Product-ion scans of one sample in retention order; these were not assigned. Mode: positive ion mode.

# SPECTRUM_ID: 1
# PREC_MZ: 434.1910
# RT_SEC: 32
| M/Z | Rel. Int. [%] |
| ---: | ---: |
| 434.1868 | 100 |
| 201.0677 | 14 |
| 416.1792 | 11 |
| 127.0869 | 11 |
| 306.1292 | 7 |
| 408.0251 | 7 |
| 276.0993 | 7 |
| 415.1146 | 6 |
| 321.1487 | 6 |
| 139.8906 | 6 |

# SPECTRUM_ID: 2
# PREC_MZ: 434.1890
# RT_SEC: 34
| M/Z | Rel. Int. [%] |
| ---: | ---: |
| 434.1896 | 100 |
| 201.0711 | 12 |
| 112.1130 | 8 |
| 323.1557 | 7 |
| 127.0877 | 7 |
| 392.1790 | 5 |
| 159.0593 | 5 |
| 308.2056 | 5 |
| 203.0889 | 5 |
| 222.1601 | 5 |

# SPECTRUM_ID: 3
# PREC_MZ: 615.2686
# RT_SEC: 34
| M/Z | Rel. Int. [%] |
| ---: | ---: |
| 363.1328 | 100 |
| 237.0654 | 63 |
| 345.1188 | 60 |
| 489.2044 | 48 |
| 219.0542 | 45 |
| 327.1210 | 27 |
| 201.0463 | 17 |
| 364.1371 | 16 |
| 381.1413 | 12 |
| 238.0669 | 11 |

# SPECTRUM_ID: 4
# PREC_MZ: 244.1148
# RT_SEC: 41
| M/Z | Rel. Int. [%] |
| ---: | ---: |
| 166.0864 | 100 |
| 120.0819 | 67 |
| 198.9898 | 11 |
| 185.1557 | 10 |
| 167.0921 | 10 |
| 85.1041 | 8 |
| 116.0519 | 8 |
| 153.0421 | 7 |
| 189.1021 | 7 |
| 238.0411 | 7 |

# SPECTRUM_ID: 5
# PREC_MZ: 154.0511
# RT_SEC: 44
| M/Z | Rel. Int. [%] |
| ---: | ---: |
| 154.0514 | 100 |
| 109.0762 | 10 |
| 97.0620 | 9 |
| 117.0691 | 8 |
| 136.0388 | 8 |
| 139.0418 | 8 |
| 131.9776 | 8 |
| 134.9442 | 7 |
| 113.9636 | 6 |
| 119.0479 | 5 |

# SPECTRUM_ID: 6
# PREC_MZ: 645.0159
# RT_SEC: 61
| M/Z | Rel. Int. [%] |
| ---: | ---: |
| 557.0215 | 100 |
| 313.0412 | 97 |
| 254.0305 | 94 |
| 381.9246 | 89 |
| 408.4939 | 89 |
| 460.9981 | 89 |
| 539.3651 | 86 |
| 581.2424 | 86 |
| 260.9185 | 83 |
| 286.1440 | 83 |

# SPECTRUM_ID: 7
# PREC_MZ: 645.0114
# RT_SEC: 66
| M/Z | Rel. Int. [%] |
| ---: | ---: |
| 645.0139 | 100 |
| 358.0673 | 49 |
| 636.2693 | 42 |
| 513.9513 | 35 |
| 558.1605 | 34 |
| 396.9967 | 30 |
| 499.0710 | 30 |
| 603.0212 | 24 |
| 605.0639 | 24 |
| 159.0393 | 23 |

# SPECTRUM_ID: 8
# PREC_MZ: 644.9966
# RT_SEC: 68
| M/Z | Rel. Int. [%] |
| ---: | ---: |
| 645.0036 | 100 |
| 475.8904 | 30 |
| 432.5080 | 27 |
| 408.8018 | 26 |
| 498.2633 | 24 |
| 359.0432 | 23 |
| 500.8806 | 23 |
| 628.8552 | 23 |
| 482.0663 | 21 |
| 369.0772 | 20 |

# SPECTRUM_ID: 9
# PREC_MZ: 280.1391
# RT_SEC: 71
| M/Z | Rel. Int. [%] |
| ---: | ---: |
| 136.0767 | 100 |
| 116.0711 | 35 |
| 119.0492 | 23 |
| 137.0727 | 13 |
| 142.1069 | 9 |
| 121.0623 | 8 |
| 181.9137 | 8 |
| 217.0752 | 8 |
| 252.0864 | 7 |
| 159.0575 | 7 |

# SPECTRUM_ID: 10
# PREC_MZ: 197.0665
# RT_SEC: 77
| M/Z | Rel. Int. [%] |
| ---: | ---: |
| 197.0692 | 100 |
| 140.0452 | 15 |
| 182.0446 | 12 |
| 113.0618 | 9 |
| 173.0164 | 9 |
| 112.9757 | 8 |
| 169.0837 | 8 |
| 81.0333 | 7 |
| 193.1270 | 7 |
| 179.0152 | 7 |

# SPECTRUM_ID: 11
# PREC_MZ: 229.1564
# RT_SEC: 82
| M/Z | Rel. Int. [%] |
| ---: | ---: |
| 229.1547 | 100 |
| 86.0984 | 23 |
| 116.0702 | 16 |
| 219.0538 | 12 |
| 145.9379 | 11 |
| 114.9772 | 9 |
| 186.9627 | 9 |
| 183.0438 | 7 |
| 211.1062 | 7 |
| 117.0739 | 7 |

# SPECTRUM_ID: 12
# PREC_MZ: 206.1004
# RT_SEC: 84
| M/Z | Rel. Int. [%] |
| ---: | ---: |
| 188.0711 | 100 |
| 146.0606 | 41 |
| 159.0939 | 11 |
| 144.0825 | 11 |
| 118.0653 | 10 |
| 189.0751 | 9 |
| 170.0624 | 6 |
| 117.0609 | 4 |
| 142.0665 | 4 |
| 132.0804 | 4 |

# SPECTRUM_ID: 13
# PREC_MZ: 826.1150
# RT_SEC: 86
| M/Z | Rel. Int. [%] |
| ---: | ---: |
| 622.0253 | 100 |
| 188.0735 | 31 |
| 205.0975 | 26 |
| 623.0377 | 18 |
| 189.0728 | 15 |
| 621.9606 | 12 |
| 622.9960 | 12 |
| 414.7531 | 9 |
| 736.9778 | 8 |
| 146.0571 | 8 |

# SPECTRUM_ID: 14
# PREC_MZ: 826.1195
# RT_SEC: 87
| M/Z | Rel. Int. [%] |
| ---: | ---: |
| 622.0330 | 100 |
| 188.0733 | 29 |
| 623.0269 | 25 |
| 205.0945 | 21 |
| 477.9911 | 17 |
| 287.9509 | 16 |
| 415.9731 | 15 |
| 159.0971 | 12 |
| 335.1285 | 12 |
| 787.9613 | 12 |

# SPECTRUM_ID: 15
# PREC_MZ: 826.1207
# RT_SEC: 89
| M/Z | Rel. Int. [%] |
| ---: | ---: |
| 622.0261 | 100 |
| 205.1011 | 22 |
| 188.0724 | 18 |
| 540.0143 | 15 |
| 623.0326 | 10 |
| 272.1169 | 7 |
| 499.0270 | 7 |
| 243.0285 | 6 |
| 688.4917 | 6 |
| 665.7342 | 6 |

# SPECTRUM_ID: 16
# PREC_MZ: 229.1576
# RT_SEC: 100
| M/Z | Rel. Int. [%] |
| ---: | ---: |
| 116.0700 | 100 |
| 229.1538 | 91 |
| 86.0950 | 74 |
| 163.9383 | 13 |
| 114.9745 | 11 |
| 156.0982 | 10 |
| 193.0343 | 9 |
| 201.8586 | 9 |
| 186.9567 | 8 |
| 142.0899 | 7 |

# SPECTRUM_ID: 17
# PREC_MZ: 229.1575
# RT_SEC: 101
| M/Z | Rel. Int. [%] |
| ---: | ---: |
| 229.1576 | 100 |
| 116.0715 | 66 |
| 86.0959 | 33 |
| 204.9685 | 15 |
| 166.0465 | 7 |
| 87.0984 | 7 |
| 128.9534 | 7 |
| 181.9496 | 7 |
| 186.9597 | 7 |
| 177.0897 | 6 |

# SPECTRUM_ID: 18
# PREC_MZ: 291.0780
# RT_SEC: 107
| M/Z | Rel. Int. [%] |
| ---: | ---: |
| 289.0904 | 100 |
| 291.0814 | 45 |
| 207.0498 | 9 |
| 265.0991 | 8 |
| 151.0259 | 7 |
| 177.0508 | 6 |
| 231.0845 | 6 |
| 232.0830 | 5 |
| 159.0340 | 5 |
| 221.0723 | 5 |

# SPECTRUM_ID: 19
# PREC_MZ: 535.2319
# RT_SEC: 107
| M/Z | Rel. Int. [%] |
| ---: | ---: |
| 297.0927 | 100 |
| 261.1305 | 18 |
| 298.0937 | 12 |
| 199.0952 | 3 |
| 299.1021 | 2 |
| 229.1032 | 2 |
| 315.0230 | 2 |
| 257.0068 | 1 |
| 335.9864 | 1 |
| 294.8707 | 1 |

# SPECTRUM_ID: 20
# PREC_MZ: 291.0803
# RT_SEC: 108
| M/Z | Rel. Int. [%] |
| ---: | ---: |
| 289.0894 | 100 |
| 291.0818 | 51 |
| 195.0510 | 9 |
| 265.0930 | 8 |
| 231.0838 | 8 |
| 221.0749 | 7 |
| 177.0457 | 7 |
| 251.0823 | 6 |
| 151.0264 | 5 |
| 273.1378 | 5 |

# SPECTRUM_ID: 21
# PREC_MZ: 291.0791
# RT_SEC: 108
| M/Z | Rel. Int. [%] |
| ---: | ---: |
| 289.0905 | 100 |
| 291.0769 | 51 |
| 231.0853 | 9 |
| 221.0733 | 8 |
| 177.0430 | 7 |
| 115.0072 | 4 |
| 239.0844 | 4 |
| 207.0551 | 4 |
| 265.1027 | 4 |
| 163.0761 | 4 |

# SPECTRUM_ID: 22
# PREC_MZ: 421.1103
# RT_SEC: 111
| M/Z | Rel. Int. [%] |
| ---: | ---: |
| 421.1130 | 100 |
| 239.0874 | 12 |
| 221.1264 | 10 |
| 406.1276 | 10 |
| 178.0850 | 9 |
| 419.1045 | 9 |
| 261.1341 | 8 |
| 317.1170 | 8 |
| 393.0150 | 8 |
| 301.2158 | 8 |

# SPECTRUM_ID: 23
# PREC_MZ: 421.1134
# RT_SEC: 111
| M/Z | Rel. Int. [%] |
| ---: | ---: |
| 421.1133 | 100 |
| 263.0846 | 5 |
| 410.1619 | 5 |
| 419.0250 | 5 |
| 306.1265 | 5 |
| 419.2302 | 5 |
| 260.0590 | 5 |
| 284.1656 | 5 |
| 358.9664 | 5 |
| 131.0069 | 5 |

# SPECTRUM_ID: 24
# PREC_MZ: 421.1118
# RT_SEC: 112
| M/Z | Rel. Int. [%] |
| ---: | ---: |
| 421.1138 | 100 |
| 256.9728 | 8 |
| 375.0459 | 8 |
| 151.0287 | 8 |
| 291.1043 | 7 |
| 123.1195 | 7 |
| 397.0581 | 7 |
| 401.0365 | 6 |
| 128.9745 | 6 |
| 135.0491 | 6 |

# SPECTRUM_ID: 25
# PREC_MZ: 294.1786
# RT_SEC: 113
| M/Z | Rel. Int. [%] |
| ---: | ---: |
| 294.1792 | 100 |
| 205.0949 | 16 |
| 231.1135 | 12 |
| 84.0794 | 8 |
| 183.0875 | 8 |
| 160.0646 | 8 |
| 84.9623 | 8 |
| 92.0483 | 7 |
| 202.0942 | 7 |
| 248.1296 | 7 |

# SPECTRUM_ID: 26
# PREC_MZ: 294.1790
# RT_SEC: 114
| M/Z | Rel. Int. [%] |
| ---: | ---: |
| 294.1765 | 100 |
| 86.0984 | 12 |
| 107.0735 | 7 |
| 247.1765 | 7 |
| 275.0836 | 6 |
| 186.0066 | 6 |
| 255.1439 | 6 |
| 116.0712 | 5 |
| 173.0656 | 5 |
| 277.1453 | 5 |

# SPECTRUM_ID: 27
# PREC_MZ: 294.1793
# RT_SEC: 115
| M/Z | Rel. Int. [%] |
| ---: | ---: |
| 294.1806 | 100 |
| 86.0961 | 16 |
| 260.0039 | 7 |
| 251.0812 | 6 |
| 292.1685 | 6 |
| 245.1242 | 6 |
| 253.0922 | 6 |
| 129.0478 | 5 |
| 266.1407 | 5 |
| 149.0647 | 5 |

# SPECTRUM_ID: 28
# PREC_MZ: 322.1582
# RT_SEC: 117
| M/Z | Rel. Int. [%] |
| ---: | ---: |
| 303.1428 | 100 |
| 304.1471 | 25 |
| 320.1092 | 7 |
| 305.1050 | 6 |
| 302.8774 | 6 |
| 269.0158 | 5 |
| 272.0599 | 5 |
| 169.0545 | 5 |
| 110.9015 | 4 |
| 112.1116 | 4 |

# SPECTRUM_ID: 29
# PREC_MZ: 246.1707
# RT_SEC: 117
| M/Z | Rel. Int. [%] |
| ---: | ---: |
| 246.1718 | 100 |
| 85.0296 | 34 |
| 156.0821 | 14 |
| 174.0926 | 9 |
| 187.0961 | 8 |
| 230.0813 | 6 |
| 214.1064 | 6 |
| 79.0560 | 5 |
| 181.1138 | 4 |
| 132.9619 | 4 |

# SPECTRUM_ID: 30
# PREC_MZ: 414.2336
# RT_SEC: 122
| M/Z | Rel. Int. [%] |
| ---: | ---: |
| 414.2301 | 100 |
| 395.1917 | 13 |
| 342.0165 | 10 |
| 139.1169 | 9 |
| 89.0628 | 9 |
| 338.8724 | 9 |
| 397.2067 | 9 |
| 138.0580 | 8 |
| 367.1333 | 8 |
| 82.0403 | 7 |

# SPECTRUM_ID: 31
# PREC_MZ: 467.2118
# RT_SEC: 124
| M/Z | Rel. Int. [%] |
| ---: | ---: |
| 467.2106 | 100 |
| 465.2062 | 22 |
| 305.1549 | 18 |
| 451.1942 | 18 |
| 465.1552 | 16 |
| 272.0980 | 13 |
| 215.1824 | 13 |
| 318.9578 | 12 |
| 228.0734 | 12 |
| 357.2083 | 11 |

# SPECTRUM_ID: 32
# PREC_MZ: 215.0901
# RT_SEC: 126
| M/Z | Rel. Int. [%] |
| ---: | ---: |
| 215.0889 | 100 |
| 147.0906 | 9 |
| 172.0698 | 7 |
| 163.0294 | 6 |
| 109.0648 | 5 |
| 179.8729 | 5 |
| 199.0882 | 4 |
| 166.1051 | 4 |
| 213.1100 | 4 |
| 126.0542 | 3 |

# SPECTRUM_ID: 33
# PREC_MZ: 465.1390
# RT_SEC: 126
| M/Z | Rel. Int. [%] |
| ---: | ---: |
| 465.1368 | 100 |
| 283.1739 | 15 |
| 305.1559 | 11 |
| 137.0866 | 6 |
| 462.2363 | 6 |
| 283.1123 | 6 |
| 265.1066 | 5 |
| 271.0769 | 5 |
| 216.9705 | 4 |
| 180.0773 | 4 |

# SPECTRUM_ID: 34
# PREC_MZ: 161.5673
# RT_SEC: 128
| M/Z | Rel. Int. [%] |
| ---: | ---: |
| 148.0591 | 100 |
| 139.0520 | 79 |
| 126.0447 | 24 |
| 135.0489 | 18 |
| 145.0237 | 16 |
| 159.0370 | 8 |
| 120.1604 | 8 |
| 84.9636 | 8 |
| 122.0396 | 7 |
| 155.0206 | 6 |

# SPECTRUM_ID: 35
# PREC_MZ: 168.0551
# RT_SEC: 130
| M/Z | Rel. Int. [%] |
| ---: | ---: |
| 168.0557 | 100 |
| 139.0525 | 16 |
| 126.0448 | 12 |
| 148.0586 | 9 |
| 146.0438 | 4 |
| 113.0368 | 4 |
| 163.0276 | 3 |
| 117.0401 | 3 |
| 155.0453 | 3 |
| 150.9907 | 2 |

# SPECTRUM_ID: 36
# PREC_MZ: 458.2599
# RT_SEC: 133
| M/Z | Rel. Int. [%] |
| ---: | ---: |
| 458.2607 | 100 |
| 439.1626 | 10 |
| 163.0753 | 9 |
| 129.0483 | 8 |
| 269.1466 | 8 |
| 245.0836 | 6 |
| 320.0673 | 6 |
| 417.4674 | 6 |
| 442.1305 | 6 |
| 229.1549 | 6 |

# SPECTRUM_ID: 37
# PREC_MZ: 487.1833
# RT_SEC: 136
| M/Z | Rel. Int. [%] |
| ---: | ---: |
| 393.2099 | 100 |
| 487.1869 | 58 |
| 423.2307 | 23 |
| 409.1793 | 16 |
| 349.1815 | 14 |
| 277.1023 | 13 |
| 485.1172 | 12 |
| 467.2754 | 11 |
| 99.0837 | 11 |
| 394.2206 | 11 |

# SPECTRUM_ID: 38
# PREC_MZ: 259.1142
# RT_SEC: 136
| M/Z | Rel. Int. [%] |
| ---: | ---: |
| 259.1129 | 100 |
| 177.1281 | 12 |
| 201.1140 | 12 |
| 228.0681 | 12 |
| 114.0959 | 12 |
| 200.0582 | 12 |
| 120.0836 | 11 |
| 180.1038 | 11 |
| 226.9813 | 10 |
| 239.0638 | 10 |

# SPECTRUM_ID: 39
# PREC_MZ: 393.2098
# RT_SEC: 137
| M/Z | Rel. Int. [%] |
| ---: | ---: |
| 393.2104 | 100 |
| 350.1262 | 14 |
| 295.0508 | 12 |
| 205.1629 | 11 |
| 153.0955 | 10 |
| 188.1873 | 9 |
| 238.1088 | 9 |
| 151.0501 | 9 |
| 165.0667 | 8 |
| 236.0956 | 8 |

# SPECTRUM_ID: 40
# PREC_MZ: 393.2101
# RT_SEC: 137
| M/Z | Rel. Int. [%] |
| ---: | ---: |
| 393.2080 | 100 |
| 329.1883 | 9 |
| 348.9766 | 9 |
| 226.9791 | 9 |
| 373.0689 | 9 |
| 310.1443 | 9 |
| 348.1097 | 8 |
| 120.0818 | 8 |
| 141.0945 | 7 |
| 133.0284 | 7 |

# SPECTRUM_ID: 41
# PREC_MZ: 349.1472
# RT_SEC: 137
| M/Z | Rel. Int. [%] |
| ---: | ---: |
| 349.1482 | 100 |
| 347.1681 | 26 |
| 211.0848 | 18 |
| 311.1077 | 13 |
| 130.0678 | 12 |
| 209.9763 | 12 |
| 227.2009 | 11 |
| 173.1182 | 11 |
| 255.1394 | 11 |
| 134.0755 | 11 |

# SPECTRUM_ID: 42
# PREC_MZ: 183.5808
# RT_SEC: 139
| M/Z | Rel. Int. [%] |
| ---: | ---: |
| 161.0663 | 100 |
| 139.0524 | 26 |
| 181.0398 | 17 |
| 145.0210 | 17 |
| 126.0489 | 17 |
| 148.0586 | 14 |
| 163.0284 | 12 |
| 152.0577 | 6 |
| 160.0627 | 5 |
| 124.9900 | 5 |

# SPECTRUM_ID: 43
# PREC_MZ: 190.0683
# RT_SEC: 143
| M/Z | Rel. Int. [%] |
| ---: | ---: |
| 190.0683 | 100 |
| 139.0522 | 21 |
| 148.0589 | 20 |
| 161.0659 | 19 |
| 163.0254 | 7 |
| 144.0422 | 7 |
| 145.0160 | 6 |
| 181.0365 | 6 |
| 168.0522 | 6 |
| 103.0415 | 6 |

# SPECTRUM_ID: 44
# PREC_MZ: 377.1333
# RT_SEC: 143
| M/Z | Rel. Int. [%] |
| ---: | ---: |
| 319.1372 | 100 |
| 320.1402 | 12 |
| 261.1333 | 11 |
| 331.1370 | 3 |

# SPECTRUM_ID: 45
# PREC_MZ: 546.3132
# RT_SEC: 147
| M/Z | Rel. Int. [%] |
| ---: | ---: |
| 546.3130 | 100 |
| 451.2209 | 10 |
| 487.1335 | 10 |
| 314.1259 | 9 |
| 271.0358 | 8 |
| 201.1350 | 8 |
| 362.1518 | 8 |
| 421.6655 | 8 |
| 272.0408 | 8 |
| 467.1851 | 8 |

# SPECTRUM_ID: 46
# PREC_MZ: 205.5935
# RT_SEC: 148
| M/Z | Rel. Int. [%] |
| ---: | ---: |
| 183.0790 | 100 |
| 161.0654 | 80 |
| 139.0532 | 26 |
| 163.0273 | 25 |
| 148.0555 | 22 |
| 189.0465 | 14 |
| 145.0172 | 11 |
| 181.0409 | 11 |
| 161.0106 | 6 |
| 108.0457 | 5 |

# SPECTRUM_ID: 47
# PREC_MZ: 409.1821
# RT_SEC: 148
| M/Z | Rel. Int. [%] |
| ---: | ---: |
| 407.1895 | 100 |
| 349.1841 | 14 |
| 409.1873 | 9 |
| 350.1903 | 2 |

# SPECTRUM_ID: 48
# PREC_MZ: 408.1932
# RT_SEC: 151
| M/Z | Rel. Int. [%] |
| ---: | ---: |
| 408.1924 | 100 |
| 349.1841 | 60 |
| 350.1855 | 9 |

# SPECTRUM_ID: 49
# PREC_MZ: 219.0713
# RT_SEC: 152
| M/Z | Rel. Int. [%] |
| ---: | ---: |
| 219.0711 | 100 |
| 190.0693 | 31 |
| 168.0555 | 16 |
| 139.0506 | 11 |
| 155.0466 | 8 |
| 148.0583 | 7 |
| 161.0688 | 6 |
| 181.0645 | 5 |
| 146.0409 | 4 |
| 126.0463 | 2 |

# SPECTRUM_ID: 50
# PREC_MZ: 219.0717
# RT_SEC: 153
| M/Z | Rel. Int. [%] |
| ---: | ---: |
| 219.0709 | 100 |
| 190.0685 | 43 |
| 168.0545 | 20 |
| 139.0528 | 19 |
| 155.0486 | 13 |
| 161.0678 | 11 |
| 146.0405 | 11 |
| 177.0439 | 7 |
| 123.0838 | 6 |
| 156.0419 | 6 |

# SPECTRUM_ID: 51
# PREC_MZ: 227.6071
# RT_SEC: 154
| M/Z | Rel. Int. [%] |
| ---: | ---: |
| 205.0920 | 100 |
| 161.0657 | 50 |
| 207.0544 | 47 |
| 183.0786 | 42 |
| 145.0181 | 37 |
| 163.0275 | 29 |
| 181.0424 | 16 |
| 180.1017 | 13 |
| 189.0441 | 12 |
| 208.1002 | 11 |

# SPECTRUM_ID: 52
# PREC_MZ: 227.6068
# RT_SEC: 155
| M/Z | Rel. Int. [%] |
| ---: | ---: |
| 205.0918 | 100 |
| 161.0661 | 65 |
| 183.0787 | 56 |
| 207.0551 | 43 |
| 163.0280 | 24 |
| 145.0184 | 20 |
| 189.0457 | 17 |
| 139.0519 | 13 |
| 181.0363 | 10 |
| 225.0658 | 9 |

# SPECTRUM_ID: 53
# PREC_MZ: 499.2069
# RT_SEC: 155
| M/Z | Rel. Int. [%] |
| ---: | ---: |
| 453.1998 | 100 |
| 454.2053 | 27 |
| 497.2576 | 25 |
| 207.0553 | 16 |
| 409.1764 | 13 |
| 277.0976 | 11 |
| 251.0804 | 11 |
| 233.0692 | 11 |
| 189.0456 | 8 |
| 303.1123 | 7 |

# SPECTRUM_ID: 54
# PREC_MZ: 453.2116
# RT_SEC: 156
| M/Z | Rel. Int. [%] |
| ---: | ---: |
| 451.2153 | 100 |
| 393.2099 | 12 |
| 453.2161 | 7 |
| 394.2141 | 2 |

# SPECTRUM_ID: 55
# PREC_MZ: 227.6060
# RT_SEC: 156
| M/Z | Rel. Int. [%] |
| ---: | ---: |
| 205.0922 | 100 |
| 161.0662 | 59 |
| 183.0789 | 47 |
| 163.0306 | 32 |
| 207.0538 | 31 |
| 225.0658 | 23 |
| 139.0527 | 19 |
| 181.0405 | 16 |
| 196.0873 | 14 |
| 189.0449 | 13 |

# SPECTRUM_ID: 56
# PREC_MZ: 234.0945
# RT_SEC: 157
| M/Z | Rel. Int. [%] |
| ---: | ---: |
| 234.0946 | 100 |
| 205.0926 | 25 |
| 161.0657 | 24 |
| 183.0781 | 19 |
| 148.0556 | 8 |
| 139.0530 | 8 |
| 168.0563 | 8 |
| 174.0774 | 7 |
| 207.0556 | 7 |
| 146.0434 | 5 |

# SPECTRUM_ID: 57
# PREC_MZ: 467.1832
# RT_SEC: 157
| M/Z | Rel. Int. [%] |
| ---: | ---: |
| 465.1952 | 100 |
| 467.1845 | 33 |
| 407.1893 | 20 |
| 349.1841 | 5 |
| 408.1918 | 4 |
| 233.0671 | 2 |
| 207.0536 | 1 |
| 465.1106 | 1 |
| 163.0291 | 1 |
| 409.1694 | 1 |

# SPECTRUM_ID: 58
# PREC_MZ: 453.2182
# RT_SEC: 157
| M/Z | Rel. Int. [%] |
| ---: | ---: |
| 451.2155 | 100 |
| 393.2109 | 14 |
| 453.2194 | 5 |
| 394.2133 | 2 |

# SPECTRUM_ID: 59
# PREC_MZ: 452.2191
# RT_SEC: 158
| M/Z | Rel. Int. [%] |
| ---: | ---: |
| 452.2191 | 100 |
| 393.2102 | 59 |
| 394.2143 | 8 |

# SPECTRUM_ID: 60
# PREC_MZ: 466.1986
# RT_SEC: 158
| M/Z | Rel. Int. [%] |
| ---: | ---: |
| 466.1978 | 100 |
| 407.1895 | 93 |
| 349.1842 | 21 |
| 408.1928 | 16 |
| 409.1944 | 3 |
| 350.1870 | 3 |

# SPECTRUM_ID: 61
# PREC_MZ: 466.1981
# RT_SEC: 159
| M/Z | Rel. Int. [%] |
| ---: | ---: |
| 466.1981 | 100 |
| 407.1897 | 94 |
| 349.1848 | 23 |
| 408.1938 | 15 |
| 409.1925 | 3 |
| 350.1878 | 3 |

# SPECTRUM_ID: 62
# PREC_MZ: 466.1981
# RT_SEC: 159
| M/Z | Rel. Int. [%] |
| ---: | ---: |
| 466.1982 | 100 |
| 407.1896 | 88 |
| 349.1837 | 22 |
| 408.1932 | 14 |
| 350.1858 | 3 |
| 409.1947 | 3 |

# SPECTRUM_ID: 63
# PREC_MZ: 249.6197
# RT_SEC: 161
| M/Z | Rel. Int. [%] |
| ---: | ---: |
| 227.1047 | 100 |
| 207.0555 | 56 |
| 205.0924 | 41 |
| 161.0647 | 37 |
| 233.0711 | 32 |
| 183.0784 | 27 |
| 189.0434 | 22 |
| 163.0284 | 21 |
| 145.0175 | 16 |
| 196.0868 | 11 |

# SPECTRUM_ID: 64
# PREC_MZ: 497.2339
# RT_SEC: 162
| M/Z | Rel. Int. [%] |
| ---: | ---: |
| 495.2413 | 100 |
| 497.2367 | 37 |
| 437.2359 | 16 |
| 438.2403 | 4 |

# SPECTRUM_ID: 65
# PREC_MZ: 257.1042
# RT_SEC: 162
| M/Z | Rel. Int. [%] |
| ---: | ---: |
| 257.1046 | 100 |
| 146.0437 | 40 |
| 183.0783 | 33 |
| 249.0434 | 26 |
| 182.0574 | 26 |
| 227.1069 | 25 |
| 207.0556 | 22 |
| 181.0583 | 20 |
| 160.0473 | 19 |
| 205.0136 | 19 |

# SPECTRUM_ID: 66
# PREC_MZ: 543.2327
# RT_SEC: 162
| M/Z | Rel. Int. [%] |
| ---: | ---: |
| 497.2248 | 100 |
| 498.2277 | 19 |
| 541.2841 | 15 |
| 251.0788 | 13 |
| 207.0527 | 12 |
| 453.1978 | 10 |
| 233.0707 | 10 |
| 277.0995 | 10 |
| 523.2764 | 6 |
| 540.2731 | 5 |

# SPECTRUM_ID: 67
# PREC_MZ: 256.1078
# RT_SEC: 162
| M/Z | Rel. Int. [%] |
| ---: | ---: |
| 256.1079 | 100 |
| 161.0650 | 20 |
| 227.1049 | 20 |
| 183.0775 | 18 |
| 205.0919 | 17 |
| 146.0420 | 10 |
| 139.0534 | 9 |
| 145.0181 | 8 |
| 251.0795 | 7 |
| 152.0605 | 7 |

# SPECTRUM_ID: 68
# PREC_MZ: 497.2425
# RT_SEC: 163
| M/Z | Rel. Int. [%] |
| ---: | ---: |
| 495.2416 | 100 |
| 437.2363 | 13 |
| 497.2432 | 7 |
| 438.2393 | 2 |

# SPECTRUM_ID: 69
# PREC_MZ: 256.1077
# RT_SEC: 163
| M/Z | Rel. Int. [%] |
| ---: | ---: |
| 256.1075 | 100 |
| 161.0667 | 23 |
| 183.0777 | 20 |
| 227.1064 | 14 |
| 205.0898 | 13 |
| 174.0739 | 12 |
| 168.0548 | 8 |
| 139.0519 | 7 |
| 251.0805 | 7 |
| 181.0627 | 7 |

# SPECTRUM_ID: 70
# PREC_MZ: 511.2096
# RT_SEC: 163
| M/Z | Rel. Int. [%] |
| ---: | ---: |
| 509.2210 | 100 |
| 451.2158 | 17 |
| 511.2143 | 17 |
| 393.2108 | 6 |
| 452.2169 | 2 |

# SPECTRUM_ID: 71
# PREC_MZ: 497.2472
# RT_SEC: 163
| M/Z | Rel. Int. [%] |
| ---: | ---: |
| 495.2415 | 100 |
| 437.2371 | 13 |
| 497.2451 | 5 |
| 438.2393 | 3 |

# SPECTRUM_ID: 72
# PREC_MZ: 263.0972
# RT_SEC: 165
| M/Z | Rel. Int. [%] |
| ---: | ---: |
| 263.0966 | 100 |
| 146.0437 | 22 |
| 168.0563 | 22 |
| 181.0611 | 20 |
| 161.0661 | 19 |
| 203.0763 | 15 |
| 183.0778 | 15 |
| 225.0873 | 13 |
| 212.0798 | 10 |
| 159.0506 | 9 |

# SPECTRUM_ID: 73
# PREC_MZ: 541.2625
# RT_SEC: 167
| M/Z | Rel. Int. [%] |
| ---: | ---: |
| 541.2627 | 100 |
| 539.2709 | 2 |
| 481.2640 | 2 |
| 333.0772 | 1 |
| 539.1710 | 1 |
| 423.4122 | 1 |
| 207.0553 | 1 |
| 160.9896 | 1 |
| 119.0830 | 1 |
| 407.2774 | 1 |

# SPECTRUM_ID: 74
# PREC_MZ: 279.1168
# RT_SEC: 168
| M/Z | Rel. Int. [%] |
| ---: | ---: |
| 279.1167 | 100 |
| 161.0643 | 86 |
| 168.0569 | 86 |
| 227.1055 | 71 |
| 183.0784 | 64 |
| 181.0643 | 54 |
| 174.0747 | 51 |
| 160.0466 | 48 |
| 139.0535 | 40 |
| 147.0419 | 39 |

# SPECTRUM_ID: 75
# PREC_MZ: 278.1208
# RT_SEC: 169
| M/Z | Rel. Int. [%] |
| ---: | ---: |
| 278.1207 | 100 |
| 227.1038 | 16 |
| 168.0551 | 16 |
| 205.0924 | 11 |
| 183.0781 | 10 |
| 174.0754 | 9 |
| 161.0652 | 9 |
| 196.0884 | 9 |
| 181.0635 | 9 |
| 251.0794 | 6 |

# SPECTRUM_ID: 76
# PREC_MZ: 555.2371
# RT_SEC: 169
| M/Z | Rel. Int. [%] |
| ---: | ---: |
| 553.2466 | 100 |
| 495.2425 | 15 |
| 555.2432 | 10 |
| 437.2368 | 5 |
| 496.2436 | 4 |
| 438.2390 | 1 |

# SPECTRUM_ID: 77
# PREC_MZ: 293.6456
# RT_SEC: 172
| M/Z | Rel. Int. [%] |
| ---: | ---: |
| 271.1312 | 100 |
| 251.0817 | 50 |
| 233.0694 | 32 |
| 207.0549 | 32 |
| 277.0970 | 31 |
| 189.0446 | 28 |
| 249.1188 | 27 |
| 196.0878 | 22 |
| 161.0649 | 21 |
| 163.0276 | 20 |

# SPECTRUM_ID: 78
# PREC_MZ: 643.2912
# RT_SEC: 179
| M/Z | Rel. Int. [%] |
| ---: | ---: |
| 641.2996 | 100 |
| 643.2925 | 30 |
| 583.2940 | 18 |
| 525.2831 | 6 |
| 584.3013 | 4 |
| 526.2905 | 2 |
| 640.4009 | 1 |

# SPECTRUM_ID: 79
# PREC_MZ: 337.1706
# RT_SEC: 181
| M/Z | Rel. Int. [%] |
| ---: | ---: |
| 337.1707 | 100 |
| 89.0602 | 22 |
| 133.0851 | 16 |
| 144.0770 | 10 |
| 166.0905 | 9 |
| 315.1560 | 9 |
| 188.1046 | 8 |
| 177.1135 | 8 |
| 251.0802 | 7 |
| 207.0566 | 7 |

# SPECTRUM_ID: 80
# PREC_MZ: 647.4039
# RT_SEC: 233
| M/Z | Rel. Int. [%] |
| ---: | ---: |
| 215.1289 | 100 |
| 647.4036 | 24 |
| 133.0870 | 18 |
| 259.1541 | 17 |
| 629.3702 | 13 |
| 303.1812 | 13 |
| 216.1341 | 8 |
| 611.3667 | 8 |
| 177.1122 | 7 |
| 197.1177 | 7 |

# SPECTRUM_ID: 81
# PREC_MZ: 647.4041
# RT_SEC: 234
| M/Z | Rel. Int. [%] |
| ---: | ---: |
| 215.1282 | 100 |
| 259.1529 | 25 |
| 647.4069 | 20 |
| 303.1775 | 15 |
| 89.0593 | 15 |
| 629.3726 | 14 |
| 216.1302 | 11 |
| 611.3630 | 9 |
| 133.0857 | 9 |
| 197.1189 | 7 |

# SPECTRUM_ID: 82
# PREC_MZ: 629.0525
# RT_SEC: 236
| M/Z | Rel. Int. [%] |
| ---: | ---: |
| 133.0870 | 100 |
| 177.1128 | 73 |
| 89.0593 | 71 |
| 221.1395 | 28 |
| 243.1542 | 26 |
| 144.0790 | 16 |
| 199.1242 | 15 |
| 265.1671 | 14 |
| 166.0915 | 12 |
| 276.1587 | 12 |

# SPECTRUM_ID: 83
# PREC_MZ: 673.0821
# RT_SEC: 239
| M/Z | Rel. Int. [%] |
| ---: | ---: |
| 133.0866 | 100 |
| 89.0608 | 57 |
| 177.1147 | 51 |
| 155.1009 | 31 |
| 670.0984 | 27 |
| 131.0726 | 26 |
| 671.4105 | 24 |
| 243.1533 | 20 |
| 228.1323 | 20 |
| 124.0814 | 19 |

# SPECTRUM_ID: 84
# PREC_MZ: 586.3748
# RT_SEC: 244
| M/Z | Rel. Int. [%] |
| ---: | ---: |
| 133.0868 | 100 |
| 89.0597 | 69 |
| 199.1331 | 65 |
| 586.3801 | 45 |
| 124.0812 | 33 |
| 177.1126 | 33 |
| 243.1517 | 23 |
| 221.1376 | 16 |
| 87.0427 | 16 |
| 80.0545 | 15 |

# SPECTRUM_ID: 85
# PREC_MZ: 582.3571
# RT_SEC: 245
| M/Z | Rel. Int. [%] |
| ---: | ---: |
| 89.0604 | 100 |
| 133.0875 | 63 |
| 177.1120 | 59 |
| 199.1336 | 57 |
| 221.1388 | 28 |
| 124.0813 | 22 |
| 243.1480 | 15 |
| 146.0945 | 15 |
| 102.0687 | 14 |
| 166.0909 | 12 |

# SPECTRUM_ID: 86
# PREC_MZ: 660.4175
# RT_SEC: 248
| M/Z | Rel. Int. [%] |
| ---: | ---: |
| 229.1433 | 100 |
| 660.4200 | 72 |
| 133.0845 | 26 |
| 89.0608 | 19 |
| 273.1743 | 17 |
| 230.1493 | 14 |
| 131.0683 | 13 |
| 117.0953 | 13 |
| 309.1984 | 10 |
| 267.1472 | 9 |

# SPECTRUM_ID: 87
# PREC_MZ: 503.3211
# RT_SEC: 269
| M/Z | Rel. Int. [%] |
| ---: | ---: |
| 503.3152 | 100 |
| 501.3041 | 17 |
| 247.1657 | 14 |
| 483.3671 | 14 |
| 89.0605 | 14 |
| 501.3321 | 14 |
| 325.2009 | 13 |
| 175.1338 | 12 |
| 86.0973 | 11 |
| 261.1560 | 11 |

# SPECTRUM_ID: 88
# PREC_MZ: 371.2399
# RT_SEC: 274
| M/Z | Rel. Int. [%] |
| ---: | ---: |
| 371.2390 | 100 |
| 237.1512 | 25 |
| 177.1245 | 16 |
| 369.2108 | 15 |
| 129.0668 | 13 |
| 266.1293 | 11 |
| 133.0656 | 10 |
| 369.1893 | 10 |
| 161.9496 | 9 |
| 85.0629 | 8 |

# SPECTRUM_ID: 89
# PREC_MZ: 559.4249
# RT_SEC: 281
| M/Z | Rel. Int. [%] |
| ---: | ---: |
| 541.3995 | 100 |
| 117.0922 | 77 |
| 175.1345 | 44 |
| 559.4222 | 40 |
| 542.4031 | 33 |
| 233.1778 | 29 |
| 133.0869 | 15 |
| 350.2635 | 10 |
| 291.2134 | 9 |
| 203.1908 | 9 |

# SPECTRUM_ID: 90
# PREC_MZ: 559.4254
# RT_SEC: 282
| M/Z | Rel. Int. [%] |
| ---: | ---: |
| 117.0914 | 100 |
| 541.3949 | 90 |
| 559.4249 | 48 |
| 175.1308 | 43 |
| 557.2997 | 38 |
| 291.2167 | 27 |
| 233.1752 | 27 |
| 177.1148 | 16 |
| 118.0962 | 14 |
| 556.2711 | 10 |

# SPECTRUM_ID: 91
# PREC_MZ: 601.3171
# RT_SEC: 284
| M/Z | Rel. Int. [%] |
| ---: | ---: |
| 601.3210 | 100 |
| 599.2725 | 51 |
| 539.2542 | 15 |
| 89.0604 | 13 |
| 598.3500 | 11 |
| 135.1203 | 10 |
| 227.1437 | 9 |
| 185.1337 | 8 |
| 554.7502 | 8 |
| 215.1290 | 8 |

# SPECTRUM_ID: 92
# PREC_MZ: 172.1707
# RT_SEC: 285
| M/Z | Rel. Int. [%] |
| ---: | ---: |
| 172.1724 | 100 |
| 102.0936 | 6 |
| 148.0215 | 6 |
| 161.0108 | 5 |
| 149.9388 | 4 |
| 153.1299 | 4 |

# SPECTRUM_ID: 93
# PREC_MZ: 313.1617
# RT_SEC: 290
| M/Z | Rel. Int. [%] |
| ---: | ---: |
| 313.1646 | 100 |
| 209.1206 | 19 |
| 237.1136 | 19 |
| 311.1879 | 18 |
| 139.1128 | 12 |
| 271.2047 | 11 |
| 113.1320 | 11 |
| 157.9909 | 10 |
| 210.1158 | 10 |
| 253.2272 | 10 |

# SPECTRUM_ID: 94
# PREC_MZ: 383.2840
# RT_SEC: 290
| M/Z | Rel. Int. [%] |
| ---: | ---: |
| 171.1388 | 100 |
| 365.2555 | 12 |
| 172.1419 | 10 |
| 366.2609 | 3 |
| 133.0869 | 2 |
| 173.1448 | 2 |
| 381.1869 | 2 |

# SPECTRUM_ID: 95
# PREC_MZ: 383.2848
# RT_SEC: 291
| M/Z | Rel. Int. [%] |
| ---: | ---: |
| 171.1387 | 100 |
| 365.2552 | 13 |
| 172.1419 | 13 |
| 366.2581 | 2 |
| 381.1897 | 1 |
| 173.1482 | 1 |

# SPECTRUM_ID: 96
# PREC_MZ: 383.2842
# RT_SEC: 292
| M/Z | Rel. Int. [%] |
| ---: | ---: |
| 171.1388 | 100 |
| 172.1425 | 12 |
| 365.2551 | 11 |
| 366.2635 | 2 |
| 89.0607 | 1 |
| 177.1149 | 1 |

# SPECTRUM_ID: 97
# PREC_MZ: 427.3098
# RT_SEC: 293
| M/Z | Rel. Int. [%] |
| ---: | ---: |
| 171.1388 | 100 |
| 409.2803 | 19 |
| 172.1420 | 12 |
| 410.2860 | 5 |
| 89.0595 | 2 |
| 133.0873 | 2 |
| 427.3093 | 2 |
| 173.1439 | 1 |

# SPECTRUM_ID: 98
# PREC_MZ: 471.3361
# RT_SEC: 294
| M/Z | Rel. Int. [%] |
| ---: | ---: |
| 171.1387 | 100 |
| 453.3065 | 15 |
| 172.1420 | 11 |
| 454.3096 | 5 |
| 471.3380 | 5 |
| 89.0597 | 3 |
| 133.0864 | 3 |
| 469.2046 | 3 |
| 177.1116 | 2 |
| 173.1449 | 1 |

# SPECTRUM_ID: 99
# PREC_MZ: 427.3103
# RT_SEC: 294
| M/Z | Rel. Int. [%] |
| ---: | ---: |
| 171.1388 | 100 |
| 409.2809 | 14 |
| 172.1434 | 11 |
| 410.2840 | 4 |
| 427.3112 | 2 |
| 89.0601 | 2 |
| 133.0872 | 2 |

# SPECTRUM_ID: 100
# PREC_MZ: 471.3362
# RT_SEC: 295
| M/Z | Rel. Int. [%] |
| ---: | ---: |
| 171.1391 | 100 |
| 453.3062 | 16 |
| 172.1423 | 10 |
| 454.3094 | 5 |
| 471.3368 | 4 |
| 133.0874 | 4 |
| 89.0600 | 3 |
| 177.1130 | 2 |
| 173.1440 | 1 |
| 469.2023 | 1 |

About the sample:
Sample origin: Homo sapiens
Acquired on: maXis impact HD
Extract: 90% ethanol-water
Method: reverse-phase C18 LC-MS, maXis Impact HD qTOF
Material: stool (fecal swab)
Data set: American Gut Phase 1 - Metabolomics
Accession: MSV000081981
